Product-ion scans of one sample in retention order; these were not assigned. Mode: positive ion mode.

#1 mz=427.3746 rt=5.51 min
```text
149.0201 = 5
185.1221 = 34
203.1268 = 9
297.2455 = 4
343.2063 = 12
410.4107 = 33
427.3684 = 100
```

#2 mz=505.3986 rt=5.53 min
```text
59.0625 = 100
392.2337 = 4
414.2327 = 7
432.3539 = 7
470.3522 = 17
470.3656 = 33
```

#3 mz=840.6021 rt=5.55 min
```text
184.0731 = 19
780.5403 = 5
822.6017 = 100
840.6006 = 99
```

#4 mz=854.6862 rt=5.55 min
```text
149.0229 = 13
184.0724 = 16
261.1476 = 5
279.1605 = 8
391.2840 = 93
408.3101 = 5
429.3735 = 23
447.3442 = 11
836.6078 = 100
```

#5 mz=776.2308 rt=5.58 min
```text
184.0737 = 4
223.0638 = 5
267.0001 = 4
281.0510 = 12
297.0839 = 5
299.0635 = 3
341.0178 = 12
355.0702 = 36
359.0338 = 2
371.1007 = 40
389.1112 = 3
415.0319 = 3
429.0887 = 18
445.1196 = 23
503.1071 = 12
519.1378 = 5
593.4520 = 12
717.4427 = 14
730.5394 = 3
741.1939 = 14
776.2306 = 100
```

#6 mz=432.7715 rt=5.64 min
```text
163.0185 = 6
323.2230 = 9
341.1806 = 100
359.1944 = 23
415.2169 = 5
423.7640 = 4
432.7777 = 85
```

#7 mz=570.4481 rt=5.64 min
```text
369.3535 = 100
384.1461 = 5
440.2050 = 7
441.2082 = 17
497.2762 = 16
553.3357 = 54
570.4526 = 32
```

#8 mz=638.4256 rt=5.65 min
```text
88.1130 = 9
271.2069 = 5
279.1167 = 4
335.1751 = 7
453.1329 = 6
509.1860 = 25
565.2463 = 17
621.3101 = 100
638.4315 = 39
```

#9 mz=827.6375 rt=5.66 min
```text
184.0740 = 20
809.5881 = 100
```

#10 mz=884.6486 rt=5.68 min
```text
184.0738 = 10
808.5836 = 66
826.5919 = 85
884.6363 = 100
```

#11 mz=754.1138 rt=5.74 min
```text
184.0732 = 100
695.4449 = 4
752.1429 = 4
```

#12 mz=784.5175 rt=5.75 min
```text
184.0736 = 63
186.0761 = 6
219.1740 = 100
341.3030 = 5
369.3493 = 16
625.5170 = 27
728.4600 = 4
749.5337 = 7
766.5421 = 44
767.5460 = 10
782.0530 = 4
```

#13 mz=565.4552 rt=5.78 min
```text
59.0632 = 28
149.0961 = 5
177.0896 = 9
370.3528 = 16
429.3732 = 15
489.3943 = 72
505.4393 = 3
565.4537 = 100
```

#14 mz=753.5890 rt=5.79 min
```text
184.0727 = 28
185.0779 = 2
524.3212 = 2
543.5010 = 2
570.4515 = 1
612.5497 = 1
620.4761 = 1
666.4761 = 2
667.4855 = 3
703.5740 = 6
704.5783 = 4
718.5408 = 2
725.5541 = 10
726.5660 = 5
735.5303 = 1
735.5900 = 2
753.5864 = 100
```

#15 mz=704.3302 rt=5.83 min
```text
184.0736 = 100
185.0767 = 28
686.5669 = 7
702.3171 = 4
```

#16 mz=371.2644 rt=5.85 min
```text
86.0976 = 2
104.1162 = 2
118.9202 = 3
129.0597 = 3
136.9300 = 5
147.0652 = 2
162.9479 = 23
166.0648 = 3
180.9583 = 9
184.0771 = 3
222.0203 = 5
239.1439 = 2
240.0330 = 3
241.1824 = 2
264.2712 = 18
294.2048 = 4
294.2121 = 2
354.3683 = 9
354.3943 = 11
356.2601 = 3
362.2586 = 41
371.2663 = 100
```

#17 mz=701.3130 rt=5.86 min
```text
184.0736 = 100
369.3569 = 30
666.5134 = 20
684.4889 = 41
```

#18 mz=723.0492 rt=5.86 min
```text
86.0986 = 1
264.2672 = 1
280.2656 = 1
462.7939 = 1
463.2997 = 1
502.4977 = 7
503.5077 = 5
520.5084 = 6
521.5121 = 4
631.5145 = 2
639.4445 = 1
652.4424 = 2
663.9744 = 1
682.4331 = 1
682.4592 = 2
683.4562 = 2
693.0070 = 2
693.5209 = 5
720.2708 = 2
723.0482 = 100
```

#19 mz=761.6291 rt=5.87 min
```text
184.0734 = 25
703.5742 = 100
761.6212 = 16
```

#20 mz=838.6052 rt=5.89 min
```text
184.0737 = 14
780.5555 = 100
820.6235 = 10
838.6105 = 39
```

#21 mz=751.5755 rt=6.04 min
```text
370.3551 = 1
383.3281 = 2
384.3334 = 1
476.3014 = 1
478.3257 = 1
568.5052 = 15
692.4983 = 20
698.5325 = 1
698.5601 = 1
716.5417 = 1
734.5425 = 2
749.1998 = 1
751.5663 = 100
```

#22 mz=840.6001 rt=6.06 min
```text
184.0731 = 13
782.5693 = 19
808.5785 = 4
822.6100 = 39
840.5997 = 100
```

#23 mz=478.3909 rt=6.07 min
```text
88.1144 = 100
371.1043 = 4
461.2822 = 7
461.3615 = 7
478.3912 = 49
```

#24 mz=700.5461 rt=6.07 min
```text
264.2652 = 5
309.2150 = 9
311.2356 = 6
339.2879 = 100
520.4963 = 10
647.5029 = 15
665.5122 = 81
682.5465 = 6
683.4235 = 6
683.4866 = 20
700.5371 = 74
```

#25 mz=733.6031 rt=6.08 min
```text
184.0738 = 100
185.0766 = 28
731.2024 = 6
```

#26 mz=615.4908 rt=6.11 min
```text
131.0872 = 8
201.1259 = 5
247.1011 = 22
267.2063 = 6
267.2178 = 11
281.0208 = 6
285.2175 = 41
313.2660 = 55
313.2876 = 12
369.3472 = 13
369.3670 = 17
370.3492 = 100
416.2634 = 14
564.3567 = 17
580.3763 = 25
```

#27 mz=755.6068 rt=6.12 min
```text
146.9821 = 2
184.0734 = 27
367.3342 = 1
368.3401 = 1
550.4890 = 4
550.5075 = 1
566.5348 = 1
571.4839 = 2
572.4737 = 11
695.4700 = 3
696.4645 = 17
737.5891 = 1
753.1349 = 2
755.5994 = 100
```

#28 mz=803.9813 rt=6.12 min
```text
184.0739 = 100
185.0756 = 10
220.1781 = 11
369.3527 = 9
370.3596 = 13
413.2687 = 29
603.5316 = 63
621.4804 = 27
745.4871 = 9
745.5532 = 19
768.5362 = 10
778.5497 = 9
782.5563 = 38
782.5787 = 64
783.5701 = 96
784.5533 = 15
784.5796 = 12
785.5815 = 33
786.5090 = 5
786.5664 = 7
786.6139 = 7
789.0383 = 7
```

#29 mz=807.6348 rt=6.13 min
```text
124.9999 = 7
184.0734 = 100
185.0764 = 40
804.9774 = 20
```

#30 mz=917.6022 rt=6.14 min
```text
217.1574 = 2
219.1746 = 19
307.1147 = 3
346.1775 = 3
362.1718 = 3
363.1752 = 2
524.2697 = 2
525.2831 = 3
564.3390 = 8
581.3488 = 5
686.3673 = 3
742.4346 = 3
743.4498 = 9
782.5131 = 3
798.5002 = 2
799.5128 = 38
917.5968 = 100
```

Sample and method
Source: Rattus norvegicus
Study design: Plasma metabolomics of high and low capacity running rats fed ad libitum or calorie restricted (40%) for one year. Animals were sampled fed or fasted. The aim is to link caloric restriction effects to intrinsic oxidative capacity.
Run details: genotype: high capacity runner; time: 52 weeks of diet; material: plasma; treatment: ad libitum feeding; method: reversed phase LC-QTOF; feeding state: Fed
Project: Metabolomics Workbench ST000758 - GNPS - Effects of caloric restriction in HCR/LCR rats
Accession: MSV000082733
